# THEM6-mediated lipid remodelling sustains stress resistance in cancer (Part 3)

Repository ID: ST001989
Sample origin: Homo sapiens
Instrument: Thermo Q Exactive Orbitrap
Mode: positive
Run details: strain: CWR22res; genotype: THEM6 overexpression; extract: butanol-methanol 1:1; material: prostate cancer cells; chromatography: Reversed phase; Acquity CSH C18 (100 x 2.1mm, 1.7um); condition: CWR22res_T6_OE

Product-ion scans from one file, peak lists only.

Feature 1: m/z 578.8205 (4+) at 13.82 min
      No.      mass  Relative
-----------------------------
        1  195.5011        43
        2  222.0485        58
        3  228.8191        58
        4  259.6353        56
        5  266.8077        51
        6  284.8879       244
        7  312.4122        57
        8  317.6528        63
        9  332.6326        66
       10  340.5137        54
       11  364.8542        71
       12  382.8645       999
       13  416.2014        59
       14  420.1674        64
       15  431.7785        75
       16  470.7290        72
       17  699.8400        80
       18  702.8791        83
       19  981.5200        91
       20 1164.7889        95
       21 1796.1241       103

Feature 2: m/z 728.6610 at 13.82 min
      No.      mass  Relative
-----------------------------
        1  100.8977       765
        2  144.8733       990
        3  224.7934       977
        4  389.7300       915
        5  446.9228       986
        6  466.5176       999

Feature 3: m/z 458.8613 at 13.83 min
      No.      mass  Relative
-----------------------------
        1  142.9477        44
        2  164.9297       324
        3  244.8959       138
        4  262.9059       999

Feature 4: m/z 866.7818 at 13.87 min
      No.      mass  Relative
-----------------------------
        1   96.9142       704
        2  159.8900       778
        3  175.9606       834
        4  218.9144       999
        5  219.7985       952
        6  556.3200       873

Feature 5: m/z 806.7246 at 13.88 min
      No.      mass  Relative
-----------------------------
        1   66.7768       641
        2   91.2948       699
        3  107.0010       733
        4  190.5154       678
        5  198.6671       599
        6  300.4432       702
        7  330.7849       806
        8  701.4523       999

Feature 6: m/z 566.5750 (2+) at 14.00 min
      No.      mass  Relative
-----------------------------
        1   90.8982        43
        2   97.7494        40
        3  204.0120        46
        4  234.9866        46
        5  268.2990       159
        6  312.2891       127
        7  340.3196       136
        8  415.9198        53
        9  429.9379        65
       10  566.5731       999
       11  806.6492        71
       12  977.5166        64

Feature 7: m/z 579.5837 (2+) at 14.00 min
      No.      mass  Relative
-----------------------------
        1   92.2907       129
        2  111.3035       130
        3  134.4258       132
        4  172.4496       146
        5  221.8346       127
        6  268.2990       323
        7  303.7857       134
        8  338.3024       321
        9  340.3208       236
       10  350.3511       179
       11  392.1953       163
       12  432.9079       163
       13  571.0789       247
       14  579.5814       999
       15  604.4055       153
       16 1045.1786       163

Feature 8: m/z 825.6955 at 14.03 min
      No.      mass  Relative
-----------------------------
        1  207.2623       164
        2  249.0262       194
        3  407.1346       197
        4  578.6807       205
        5  825.6939       999

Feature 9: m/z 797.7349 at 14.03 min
      No.      mass  Relative
-----------------------------
        1   58.5946       744
        2   60.6267       693
        3   84.4880       962
        4   91.2913       968
        5  169.3463       833
        6  212.4705       999
        7  222.6021       879

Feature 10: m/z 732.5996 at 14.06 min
      No.      mass  Relative
-----------------------------
        1   55.0183       619
        2   57.0466       276
        3   73.0284       360
        4   87.9137       302
        5   90.0273       299
        6   99.9217       379
        7  120.9779       980
        8  174.9879       724
        9  181.1312       337
       10  192.9995       838
       11  217.8333       350
       12  445.2808       999

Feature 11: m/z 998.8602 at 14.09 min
      No.      mass  Relative
-----------------------------
        1   74.9073       335
        2  277.2001       374
        3  313.2726       999
        4  537.5242       769

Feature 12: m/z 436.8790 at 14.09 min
      No.      mass  Relative
-----------------------------
        1  142.9477       999
        2  215.5012        42
        3  240.9242       187
